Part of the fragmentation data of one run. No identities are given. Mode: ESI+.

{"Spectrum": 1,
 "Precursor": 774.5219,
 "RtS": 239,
 "peaks": {"184.0719": 36, "599.4916": 2, "627.3329": 6, "686.4301": 2, "738.4822": 3, "740.4924": 2, "740.5226": 44, "756.4901": 2, "756.5224": 25, "756.5551": 32, "774.5311": 100}}

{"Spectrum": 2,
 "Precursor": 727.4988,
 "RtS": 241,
 "peaks": {"191.0957": 3, "277.2127": 3, "727.4952": 100}}

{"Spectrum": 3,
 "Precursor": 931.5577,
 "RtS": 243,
 "peaks": {"768.2929": 1, "808.3276": 1, "885.3663": 1, "886.3665": 15, "931.5536": 100}}

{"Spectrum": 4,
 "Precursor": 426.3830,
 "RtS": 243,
 "peaks": {"100.1167": 2, "183.0960": 3, "183.1065": 9, "184.0939": 6, "184.1056": 13, "185.1055": 31, "185.1298": 6, "426.3842": 100}}

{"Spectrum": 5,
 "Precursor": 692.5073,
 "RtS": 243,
 "peaks": {"133.0854": 3, "177.1135": 2, "213.0884": 6, "219.1241": 2, "325.2197": 4, "369.2484": 2, "437.3451": 10, "451.2283": 2, "451.2418": 4, "481.3676": 8, "563.3447": 11, "675.4524": 5, "675.4793": 28, "692.5096": 100}}

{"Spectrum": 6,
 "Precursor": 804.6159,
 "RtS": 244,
 "peaks": {"89.0581": 1, "133.0876": 1, "165.0918": 1, "184.0723": 2, "221.1396": 1, "255.1606": 1, "273.2218": 1, "289.2530": 1, "291.2351": 2, "353.2215": 1, "417.3651": 2, "536.2565": 1, "575.4041": 1, "581.3571": 1, "645.4805": 6, "645.5096": 1, "661.4492": 5, "663.4886": 5, "743.5222": 1, "769.4991": 1, "769.5359": 3, "786.4828": 4, "786.5094": 6, "786.5417": 1, "787.5937": 10, "804.6078": 100}}

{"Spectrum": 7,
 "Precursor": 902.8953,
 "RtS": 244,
 "peaks": {"649.2120": 4, "689.2438": 5, "767.2895": 12, "807.3217": 9, "885.3657": 100, "886.3697": 41}}

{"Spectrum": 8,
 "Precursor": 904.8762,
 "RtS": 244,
 "peaks": {"769.2952": 7, "809.3212": 6, "885.3663": 6, "886.3674": 6, "887.3718": 100, "888.3737": 12}}

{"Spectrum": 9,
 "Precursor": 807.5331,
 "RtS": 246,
 "peaks": {"57.0713": 1, "119.0852": 1, "184.0703": 7, "184.0828": 1, "400.2660": 3, "595.3658": 1, "611.1865": 3, "641.3969": 2, "689.2361": 17, "729.2814": 14, "771.4805": 2, "789.5181": 4, "789.5418": 1, "804.7843": 3, "807.5334": 100}}

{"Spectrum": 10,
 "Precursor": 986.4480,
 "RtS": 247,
 "peaks": {"100.1142": 22, "101.1175": 18, "102.1281": 37, "277.2205": 16, "543.3822": 10, "767.2707": 32, "809.3152": 12, "885.3480": 62, "885.3741": 100, "885.4146": 12, "886.4012": 14, "887.3663": 31, "887.4030": 12, "907.3500": 38}}

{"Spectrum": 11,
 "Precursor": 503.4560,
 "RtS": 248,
 "peaks": {"81.0677": 2, "123.1198": 3, "430.3621": 19, "430.3839": 2, "503.4539": 100}}

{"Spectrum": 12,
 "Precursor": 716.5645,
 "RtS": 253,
 "peaks": {"89.0640": 1, "119.0529": 1, "119.0838": 1, "133.0859": 1, "135.0826": 1, "165.0937": 1, "177.1128": 1, "184.0771": 1, "265.1610": 1, "273.1950": 1, "273.2271": 1, "275.2359": 1, "289.2564": 1, "291.2302": 4, "335.2584": 1, "417.3749": 3, "431.2365": 2, "447.2647": 1, "565.3002": 1, "573.3965": 13, "681.4749": 3, "699.3689": 4, "699.5393": 14, "714.2811": 2, "716.5656": 100}}

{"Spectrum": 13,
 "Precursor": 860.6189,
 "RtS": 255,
 "peaks": {"100.1137": 1, "184.0681": 1, "184.0773": 1, "677.4590": 1, "677.4841": 3, "677.4948": 1, "683.4740": 1, "700.4316": 1, "719.4682": 4, "731.3719": 1, "801.4576": 7, "801.4914": 2, "814.4885": 4, "817.4680": 2, "842.4763": 1, "842.5214": 1, "860.6151": 100}}

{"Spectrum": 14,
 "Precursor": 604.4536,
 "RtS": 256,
 "peaks": {"73.0318": 4, "184.0771": 4, "213.0936": 7, "259.2078": 10, "325.2121": 12, "363.1735": 14, "363.1875": 6, "475.2039": 5, "475.3014": 26, "587.4349": 54, "604.4537": 100}}

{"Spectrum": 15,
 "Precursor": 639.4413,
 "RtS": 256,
 "peaks": {"57.0724": 11, "121.0664": 64, "299.1870": 100}}

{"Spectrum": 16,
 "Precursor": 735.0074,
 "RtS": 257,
 "peaks": {"121.0647": 3, "135.0455": 2, "165.0890": 4, "175.1010": 3, "179.0693": 10, "207.1012": 4, "233.1893": 7, "267.1220": 2, "277.2175": 13, "291.1968": 20, "311.1497": 2, "321.2397": 3, "493.2458": 6, "605.3514": 4, "605.3735": 4, "718.4898": 2, "732.2012": 3, "735.0041": 100}}

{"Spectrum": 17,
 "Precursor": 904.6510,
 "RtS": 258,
 "peaks": {"143.1558": 1, "184.0736": 1, "651.2303": 2, "769.2958": 1, "846.5428": 1, "887.3706": 18, "887.5710": 1, "901.8002": 1, "904.6467": 100}}

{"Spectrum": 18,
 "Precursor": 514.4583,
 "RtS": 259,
 "peaks": {"88.1135": 45, "100.1110": 28, "100.1229": 6, "123.0516": 13, "133.0861": 3, "315.1719": 16, "328.1981": 5, "514.4557": 100}}

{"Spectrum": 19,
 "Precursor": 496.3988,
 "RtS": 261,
 "peaks": {"57.0715": 1, "73.0295": 4, "89.0621": 1, "165.0930": 3, "227.1257": 10, "255.1234": 24, "367.2413": 10, "414.2714": 11, "496.3967": 100}}

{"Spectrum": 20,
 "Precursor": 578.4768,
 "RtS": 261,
 "peaks": {"100.1130": 15, "177.1155": 8, "279.2220": 15, "449.2620": 22, "561.3879": 100, "578.4808": 74}}

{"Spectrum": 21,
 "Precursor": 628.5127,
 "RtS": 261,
 "peaks": {"291.2279": 3, "359.1959": 3, "485.3478": 25, "485.3711": 3, "611.4841": 32, "628.5193": 100}}

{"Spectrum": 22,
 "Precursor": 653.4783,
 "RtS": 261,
 "peaks": {"133.0852": 9, "644.9637": 35, "653.4735": 100}}

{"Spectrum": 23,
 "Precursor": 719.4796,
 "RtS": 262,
 "peaks": {"121.0665": 1, "165.0935": 1, "175.0980": 1, "177.1086": 1, "184.0738": 3, "277.2233": 4, "478.3647": 5, "626.8549": 3, "719.4803": 100}}

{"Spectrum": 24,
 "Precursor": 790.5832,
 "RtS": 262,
 "peaks": {"184.0734": 79, "702.4705": 6, "754.5368": 9, "756.5536": 72, "772.5484": 100}}

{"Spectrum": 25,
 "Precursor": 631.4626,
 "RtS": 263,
 "peaks": {"57.0712": 4, "133.0893": 6, "257.1212": 5, "614.4323": 8, "622.9329": 20, "622.9551": 8, "631.4606": 100}}

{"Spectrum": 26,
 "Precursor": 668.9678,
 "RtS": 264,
 "peaks": {"57.0709": 1, "133.0868": 2, "175.0914": 2, "177.1124": 2, "193.1273": 2, "209.1161": 2, "233.1855": 3, "277.2244": 4, "277.2315": 2, "664.8633": 3, "668.9654": 100}}

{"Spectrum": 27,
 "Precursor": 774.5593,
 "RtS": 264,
 "peaks": {"184.0732": 19, "185.0781": 2, "740.5346": 2, "756.5523": 52, "774.5543": 100}}

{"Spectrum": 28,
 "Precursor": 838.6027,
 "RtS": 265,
 "peaks": {"175.0978": 5, "184.0731": 97, "341.3030": 4, "655.4855": 17, "679.4886": 14, "697.5045": 12, "740.4855": 4, "750.4579": 6, "750.4876": 5, "752.4809": 7, "779.4766": 6, "792.5132": 5, "792.5461": 4, "802.5256": 6, "802.5435": 5, "803.5414": 5, "804.5585": 43, "820.5475": 100, "820.6011": 4}}

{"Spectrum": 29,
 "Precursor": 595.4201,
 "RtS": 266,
 "peaks": {"57.0703": 2, "165.0941": 4, "184.0759": 5, "277.2119": 3, "595.4186": 100}}

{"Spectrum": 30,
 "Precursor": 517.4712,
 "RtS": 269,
 "peaks": {"123.1169": 11, "123.1227": 1, "133.0862": 1, "214.0888": 2, "360.2077": 2, "444.3784": 11, "508.8365": 2, "517.4723": 100}}

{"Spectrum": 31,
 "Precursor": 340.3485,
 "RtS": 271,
 "peaks": {"57.0724": 5, "81.0690": 4, "213.1292": 14, "340.3506": 100}}

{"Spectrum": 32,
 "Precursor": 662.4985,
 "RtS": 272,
 "peaks": {"121.0604": 2, "133.0664": 3, "133.0853": 1, "177.0899": 4, "183.0997": 1, "184.0735": 4, "209.1172": 2, "221.1153": 1, "289.2111": 2, "421.2230": 6, "533.3565": 28, "645.4707": 17, "645.5027": 1, "662.4962": 100}}

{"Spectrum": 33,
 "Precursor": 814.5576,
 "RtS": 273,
 "peaks": {"184.0734": 18, "277.2150": 1, "341.3130": 1, "395.3202": 2, "477.3617": 1, "637.4879": 1, "655.4889": 5, "673.4761": 1, "673.5112": 3, "726.4704": 3, "778.5148": 1, "780.5543": 9, "796.5452": 15, "797.5311": 1, "811.9463": 1, "814.5516": 100}}

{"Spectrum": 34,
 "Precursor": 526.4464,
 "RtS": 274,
 "peaks": {"165.0898": 5, "285.1781": 17, "385.2741": 33, "526.4416": 100}}

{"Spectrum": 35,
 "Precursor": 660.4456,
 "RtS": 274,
 "peaks": {"223.0998": 2, "335.2206": 18, "660.4459": 100}}

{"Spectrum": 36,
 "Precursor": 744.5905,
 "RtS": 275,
 "peaks": {"135.0823": 1, "184.0733": 2, "447.2446": 1, "447.2663": 3, "559.3746": 3, "559.3970": 2, "615.4468": 11, "671.5068": 2, "671.5304": 1, "727.4148": 1, "727.5451": 2, "735.9993": 1, "744.5936": 100}}

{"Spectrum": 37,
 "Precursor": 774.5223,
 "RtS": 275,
 "peaks": {"125.0006": 4, "184.0720": 36, "293.2077": 7, "599.5048": 15, "615.4920": 11, "633.5081": 54, "756.5452": 100}}

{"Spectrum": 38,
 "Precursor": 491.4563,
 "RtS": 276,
 "peaks": {"55.0554": 1, "69.0691": 1, "83.0872": 1, "84.0879": 2, "100.1133": 18, "101.1097": 5, "101.1164": 3, "123.1188": 2, "392.2836": 5, "418.3675": 11, "491.4592": 100}}

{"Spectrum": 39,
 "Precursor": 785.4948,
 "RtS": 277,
 "peaks": {"626.4835": 3, "767.5156": 7, "785.5019": 100}}

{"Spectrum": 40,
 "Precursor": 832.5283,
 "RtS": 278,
 "peaks": {"161.0938": 1, "184.0705": 3, "207.1023": 1, "341.3059": 7, "464.3077": 1, "465.3682": 4, "506.4839": 3, "519.3958": 5, "519.4100": 3, "531.4025": 2, "545.4005": 1, "602.5112": 1, "642.4030": 8, "654.4111": 2, "655.4976": 1, "672.4103": 2, "673.4905": 2, "682.4114": 5, "688.3882": 1, "691.5190": 2, "703.4864": 1, "774.5366": 2, "814.5129": 4, "823.4672": 2, "832.5353": 100}}

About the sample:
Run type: pooled QC
Method: positive mode
Data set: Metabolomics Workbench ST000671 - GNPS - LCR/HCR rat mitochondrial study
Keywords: Metabolomics Workbench, ST000671, MS analysis
Repository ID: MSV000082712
